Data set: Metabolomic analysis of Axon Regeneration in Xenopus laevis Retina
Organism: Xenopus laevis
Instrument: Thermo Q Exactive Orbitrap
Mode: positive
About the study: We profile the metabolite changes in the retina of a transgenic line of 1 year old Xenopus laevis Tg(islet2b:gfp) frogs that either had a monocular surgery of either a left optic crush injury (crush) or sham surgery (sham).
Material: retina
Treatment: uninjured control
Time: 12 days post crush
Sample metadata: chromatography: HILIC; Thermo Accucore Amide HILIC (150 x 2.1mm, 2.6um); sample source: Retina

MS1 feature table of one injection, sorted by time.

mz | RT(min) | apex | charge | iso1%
277.0777 | 2.49 | 6.8e5 | 1 | 22
147.1209 | 2.49 | 6.8e5 | - | -
313.3210 | 2.49 | 6.5e5 | 1 | 18
349.1829 | 2.49 | 6.4e5 | 1 | 18
271.2743 | 2.49 | 6.3e5 | 1 | 17
111.0920 | 2.49 | 6.3e5 | - | -
301.0751 | 2.49 | 6.3e5 | - | -
432.2796 | 2.49 | 6.2e5 | 1 | 18
300.2895 | 2.49 | 6.1e5 | 1 | 26
116.1073 | 2.49 | 5.8e5 | - | -
314.3051 | 2.49 | 5.6e5 | 1 | 19
114.1280 | 2.49 | 5.6e5 | - | -
190.0863 | 2.49 | 5.5e5 | - | -
195.1492 | 2.49 | 5.5e5 | - | -
285.2901 | 2.49 | 5.5e5 | 1 | 21
318.2790 | 2.49 | 5.5e5 | 1 | 34
532.3835 | 2.49 | 5.3e5 | 1 | 35
576.4099 | 2.49 | 5.3e5 | 1 | 31
374.3413 | 2.49 | 5.3e5 | 1 | 22
312.3622 | 2.49 | 5.2e5 | 1 | 18
160.1332 | 2.49 | 5.2e5 | - | -
242.2841 | 2.49 | 5.2e5 | - | -
155.1445 | 2.49 | 5.1e5 | - | -
291.2163 | 2.49 | 4.9e5 | - | -
620.4359 | 2.49 | 4.9e5 | 1 | 32
299.3057 | 2.49 | 4.8e5 | 1 | 23
258.2790 | 2.49 | 4.8e5 | 1 | 16
173.1073 | 2.49 | 4.7e5 | - | -
348.3257 | 2.49 | 4.6e5 | 1 | 21
166.0723 | 2.49 | 4.6e5 | - | -
270.2791 | 2.49 | 4.5e5 | - | -
388.3934 | 2.49 | 4.5e5 | 1 | 26
148.0968 | 2.49 | 4.4e5 | - | -
119.1182 | 2.49 | 4.4e5 | - | -
203.1754 | 2.49 | 4.3e5 | - | -
476.3057 | 2.49 | 4.3e5 | - | -
312.2893 | 2.49 | 4.2e5 | - | -
244.1907 | 2.49 | 4.1e5 | - | -
488.3574 | 2.49 | 3.9e5 | 1 | 25
90.9772 | 2.49 | 3.9e5 | - | -
215.1254 | 2.49 | 3.9e5 | - | -
193.1336 | 2.49 | 3.9e5 | - | -
270.3153 | 2.49 | 3.7e5 | 1 | 19
371.0919 | 2.49 | 3.7e5 | 1 | 21
146.9803 | 2.49 | 3.7e5 | - | -
331.2089 | 2.49 | 3.7e5 | - | -
566.3446 | 2.49 | 3.6e5 | 1 | 34
222.1699 | 2.49 | 3.6e5 | - | -
104.9927 | 2.49 | 3.6e5 | - | -
296.2945 | 2.49 | 3.6e5 | 1 | 21
366.2919 | 2.49 | 3.6e5 | - | -
557.1789 | 2.49 | 3.5e5 | 1 | 48
610.3706 | 2.49 | 3.5e5 | 1 | 30
393.2089 | 2.49 | 3.5e5 | - | -
153.1386 | 2.49 | 3.4e5 | - | -
158.1540 | 2.49 | 3.4e5 | - | -
277.1049 | 2.49 | 3.3e5 | - | -
522.3184 | 2.49 | 3.3e5 | 1 | 25
217.0776 | 2.49 | 3.3e5 | - | -
359.2222 | 2.49 | 3.3e5 | - | -
365.1570 | 2.49 | 3.3e5 | - | -
278.0672 | 2.49 | 3.3e5 | 2 | 35
340.3935 | 2.49 | 3.2e5 | - | -
387.0866 | 2.49 | 3.2e5 | - | -
173.0785 | 2.49 | 3.2e5 | - | -
321.1308 | 2.49 | 3.1e5 | - | -
119.0857 | 2.49 | 3.1e5 | - | -
429.3722 | 2.49 | 3.0e5 | 1 | 34
90.0919 | 2.49 | 3.0e5 | - | -
654.3966 | 2.49 | 2.9e5 | 1 | 42
444.3312 | 2.49 | 2.8e5 | 1 | 26
599.3896 | 2.49 | 2.8e5 | - | -
159.1128 | 2.49 | 2.7e5 | - | -
155.1179 | 2.49 | 2.7e5 | - | -
409.1829 | 2.49 | 2.7e5 | - | -
342.3365 | 2.49 | 2.7e5 | - | -
328.2326 | 2.49 | 2.6e5 | - | -
296.2429 | 2.49 | 2.6e5 | - | -
179.0637 | 2.49 | 2.6e5 | - | -
698.4233 | 2.49 | 2.6e5 | 1 | 39
132.0032 | 2.49 | 2.6e5 | - | -
338.2604 | 2.49 | 2.6e5 | - | -
495.0899 | 2.49 | 2.5e5 | 1 | 31
123.0555 | 2.49 | 2.4e5 | - | -
283.1749 | 2.49 | 2.4e5 | - | -
330.3153 | 2.49 | 2.4e5 | - | -
228.2322 | 2.49 | 2.4e5 | - | -
313.1983 | 2.49 | 2.4e5 | - | -
708.4879 | 2.49 | 2.4e5 | - | -
121.9746 | 2.49 | 2.4e5 | - | -
460.2684 | 2.49 | 2.4e5 | - | -
136.0618 | 2.49 | 2.4e5 | - | -
233.1747 | 2.49 | 2.4e5 | - | -
97.0765 | 2.49 | 2.3e5 | - | -
295.0881 | 2.49 | 2.3e5 | - | -
309.2267 | 2.49 | 2.3e5 | - | -
172.1696 | 2.49 | 2.2e5 | - | -
233.0785 | 2.49 | 2.2e5 | - | -
224.1856 | 2.49 | 2.2e5 | - | -
88.0763 | 2.49 | 2.2e5 | - | -
